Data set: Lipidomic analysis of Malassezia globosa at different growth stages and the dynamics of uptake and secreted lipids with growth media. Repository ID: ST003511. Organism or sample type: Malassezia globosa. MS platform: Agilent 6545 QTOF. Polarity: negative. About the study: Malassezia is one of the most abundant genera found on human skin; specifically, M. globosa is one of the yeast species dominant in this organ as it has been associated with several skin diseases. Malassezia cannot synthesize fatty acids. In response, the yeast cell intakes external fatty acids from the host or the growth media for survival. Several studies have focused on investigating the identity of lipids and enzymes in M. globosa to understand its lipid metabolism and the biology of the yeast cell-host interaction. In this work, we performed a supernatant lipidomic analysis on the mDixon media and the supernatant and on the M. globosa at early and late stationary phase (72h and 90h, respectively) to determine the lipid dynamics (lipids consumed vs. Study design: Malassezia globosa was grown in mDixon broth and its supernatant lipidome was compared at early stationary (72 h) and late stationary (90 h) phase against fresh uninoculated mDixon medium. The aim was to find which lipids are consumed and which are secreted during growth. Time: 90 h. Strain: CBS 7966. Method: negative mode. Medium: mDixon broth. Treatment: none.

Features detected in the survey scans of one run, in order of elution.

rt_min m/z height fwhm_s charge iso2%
20.47 1379.316 1.8e3 5 - -
20.47 235.023 1.3e3 5 - -
20.47 559.333 9.1e2 2 - -
20.48 1495.312 1.6e3 6 - -
20.48 1385.311 9.2e2 2 - -
20.48 154.985 8.4e2 3 - -
20.49 206.014 8.8e2 15 - -
20.50 147.009 1.8e3 2 - -
20.52 490.316 8.4e2 6 - -
20.54 128.002 1.1e3 14 - -
20.54 144.053 9.7e2 3 - -
20.55 543.317 1.2e3 22 - -
20.55 1687.396 1.5e3 4 - -
20.55 783.564 1.2e3 15 - -
20.56 115.001 1.1e3 2 - -
20.56 474.315 1.1e3 4 - -
20.56 231.012 1.1e3 3 - -
20.56 161.004 9.2e2 4 - -
20.57 275.056 1.4e3 5 - -
20.57 1685.397 1.2e3 4 1 -
20.57 202.999 8.6e2 12 - -
20.57 1688.392 1.4e3 4 1 40
20.57 945.199 1.1e3 4 2 -
20.57 202.002 1.0e3 5 - -
20.57 260.008 9.4e2 6 - -
20.57 813.601 8.5e2 8 1 -
20.58 232.013 1.8e3 7 - -
20.58 457.300 1.8e3 6 - -
20.58 204.000 1.7e3 7 - -
20.58 247.060 9.9e2 4 - -
20.58 274.060 9.6e2 4 - -
20.58 314.079 8.6e2 4 - -
20.58 291.052 1.6e3 4 - -
20.58 946.197 1.1e3 7 2 -
20.58 191.001 1.1e3 5 - -
20.58 218.031 9.7e2 11 - -
20.58 149.009 9.5e2 2 - -
20.59 446.319 1.2e3 4 - -
20.59 944.693 9.1e2 2 - -
20.59 240.061 8.6e2 4 - -
20.59 218.052 1.3e3 5 - -
20.59 261.004 9.7e2 8 - -
20.60 290.054 1.3e3 6 - -
20.60 657.395 1.2e3 5 - -
20.60 172.008 9.5e2 8 - -
20.60 104.021 9.0e2 5 - -
20.60 429.269 1.2e3 10 - -
20.62 105.017 1.3e3 7 - -
20.62 755.535 8.9e2 5 - -
20.62 233.009 1.9e3 12 - -
20.64 453.291 1.2e3 8 - -
20.65 447.314 1.4e3 14 - -
20.66 175.022 9.0e2 3 - -
20.66 416.324 8.6e2 6 - -
20.68 175.873 8.6e2 10 - -
20.69 257.937 1.0e3 21 - -
20.70 118.996 1.3e3 4 - -
20.70 201.056 9.1e2 2 - -
20.71 206.014 9.4e2 9 - -
20.72 556.371 9.1e2 4 - -
20.73 461.331 1.0e3 4 - -
20.74 1027.868 1.0e3 18 - -
20.80 297.154 1.1e3 4 - -
20.80 840.719 1.0e3 6 - -
20.80 805.985 1.0e3 6 - -
20.81 530.317 1.3e3 3 - -
20.81 839.716 1.4e3 13 - -
20.82 461.328 1.0e3 6 - -
20.82 312.173 1.0e3 3 - -
20.83 134.865 1.2e3 6 - -
20.84 235.023 9.2e2 7 - -
20.87 490.311 1.1e3 3 - -
20.88 559.325 9.4e2 4 - -
20.88 413.309 8.7e2 10 - -
20.89 755.626 1.5e3 9 - -
20.89 247.061 1.0e3 8 - -
20.90 102.005 1.7e3 4 - -
20.90 139.007 1.8e3 6 - -
20.91 453.291 1.2e3 6 - -
20.92 326.189 1.4e3 12 - -
20.93 128.998 1.4e3 2 - -
20.93 112.007 1.1e3 6 - -
20.93 532.320 9.7e2 18 - -
20.93 428.307 8.9e2 13 - -
20.93 239.096 8.4e2 5 - -
20.93 255.234 9.3e2 18 - -
20.94 294.182 8.7e2 12 - -
20.95 415.318 1.6e3 12 - -
20.95 189.023 8.7e2 7 - -
20.95 118.996 1.6e3 3 - -
20.97 206.014 9.5e2 16 - -
20.99 955.971 1.5e3 11 - -
21.00 204.018 1.4e3 4 - -
21.00 559.328 1.1e3 9 - -
21.00 756.626 1.2e3 2 - -
21.01 764.697 1.2e3 5 - -
21.01 558.332 1.1e3 10 - -
21.01 415.317 1.3e3 2 - -
21.02 755.533 8.5e2 9 - -
21.03 501.307 1.3e3 11 - -
21.04 461.331 1.3e3 11 - -
21.04 738.702 1.0e3 5 1 -
21.05 841.731 1.3e3 8 - -
21.05 335.013 9.4e2 19 - -
21.05 713.622 9.4e2 7 - -
21.06 104.997 1.8e3 6 - -
21.06 415.321 1.5e3 8 - -
21.06 129.021 1.2e3 3 - -
21.06 339.328 1.1e3 3 - -
21.06 458.317 8.9e2 15 - -
21.07 204.997 9.8e2 4 - -
21.08 219.029 1.1e3 3 - -
21.08 234.026 1.1e3 3 - -
21.08 490.318 1.0e3 22 - -
21.08 1036.995 9.4e2 13 - -
21.09 186.956 9.2e2 3 - -
21.09 157.011 1.1e3 4 - -
21.09 175.022 9.6e2 4 - -
21.09 119.051 9.3e2 5 - -
21.11 462.314 1.3e3 8 - -
21.12 429.304 1.2e3 13 - -
21.13 190.019 1.3e3 6 - -
21.13 218.928 1.6e3 3 - -
21.14 557.371 9.1e2 18 - -
21.14 453.291 1.0e3 11 - -
21.14 284.268 8.7e2 14 - -
21.15 1569.331 1.6e3 6 - -
21.15 825.631 1.5e3 10 - -
21.15 1458.332 1.2e3 7 1 47
21.15 166.042 9.3e2 5 - -
21.15 1763.413 8.6e2 5 1 49
21.16 1453.337 1.9e3 6 1 -
21.16 162.007 1.2e3 14 - -
21.16 1571.327 1.2e3 5 - -
21.16 207.010 8.9e2 26 - -
21.16 146.012 1.3e3 2 - -
21.16 340.205 1.2e3 5 - -
21.16 371.067 1.1e3 7 - -
21.17 1567.331 1.5e3 7 1 -
21.17 224.030 1.2e3 2 - -
21.17 1762.414 9.0e2 5 - -
21.18 1570.332 1.6e3 5 - -
21.18 102.005 1.4e3 5 - -
21.18 826.633 8.4e2 6 - -
21.18 234.026 9.3e2 5 - -
21.18 1572.329 9.1e2 6 1 -
21.19 381.233 1.2e3 24 - -
21.20 593.132 8.4e2 16 - -
21.20 559.325 1.0e3 21 - -
21.21 142.925 8.8e2 5 - -
21.21 175.003 1.7e3 19 - -
21.21 206.015 8.4e2 10 - -
21.25 170.833 9.9e2 3 - -
21.25 558.333 8.9e2 6 - -
21.25 461.330 8.7e2 4 - -
21.25 175.874 8.5e2 16 - -
21.25 471.382 1.8e3 31 - -
21.25 248.971 1.0e3 8 - -
21.26 530.321 1.4e3 5 - -
21.26 1027.873 8.7e2 3 - -
21.26 513.329 1.0e3 15 - -
21.27 841.733 1.5e3 7 - -
21.27 157.014 1.2e3 17 - -
21.28 532.319 9.2e2 10 - -
21.28 162.007 8.8e2 5 - -
21.28 248.960 8.5e2 11 - -
21.29 842.735 9.9e2 4 - -
21.31 1175.779 1.3e3 9 - -
21.33 157.015 1.9e3 2 - -
21.33 260.009 9.3e2 4 - -
21.33 202.002 8.6e2 6 - -
21.34 112.006 1.5e3 4 - -
21.34 134.894 1.4e3 7 - -
21.34 444.322 1.3e3 4 - -
21.34 755.532 9.8e2 11 - -
21.34 487.363 1.4e3 4 - -
21.34 501.361 1.1e3 5 - -
21.35 527.449 1.3e3 4 - -
21.35 104.021 1.2e3 8 - -
21.35 275.057 1.2e3 7 - -
21.35 509.318 9.9e2 8 - -
21.35 261.005 1.6e3 4 - -
21.35 297.048 1.3e3 3 - -
21.36 218.053 1.9e3 3 - -
21.36 428.272 1.8e3 3 - -
21.36 453.290 1.6e3 6 - -
21.36 461.327 1.3e3 3 - -
21.36 313.219 1.1e3 4 - -
21.36 471.335 9.7e2 6 1 -
21.36 412.313 8.5e2 5 - -
21.36 500.366 8.4e2 4 - -
21.36 458.319 1.9e3 4 - -
21.36 290.055 1.7e3 4 - -
21.36 128.998 1.6e3 4 - -
21.36 763.602 1.4e3 5 - -
21.36 416.325 1.4e3 7 - -
21.36 461.331 1.3e3 5 - -
21.36 813.601 1.3e3 10 1 -
21.36 413.309 1.2e3 6 - -
21.36 399.312 1.1e3 6 - -
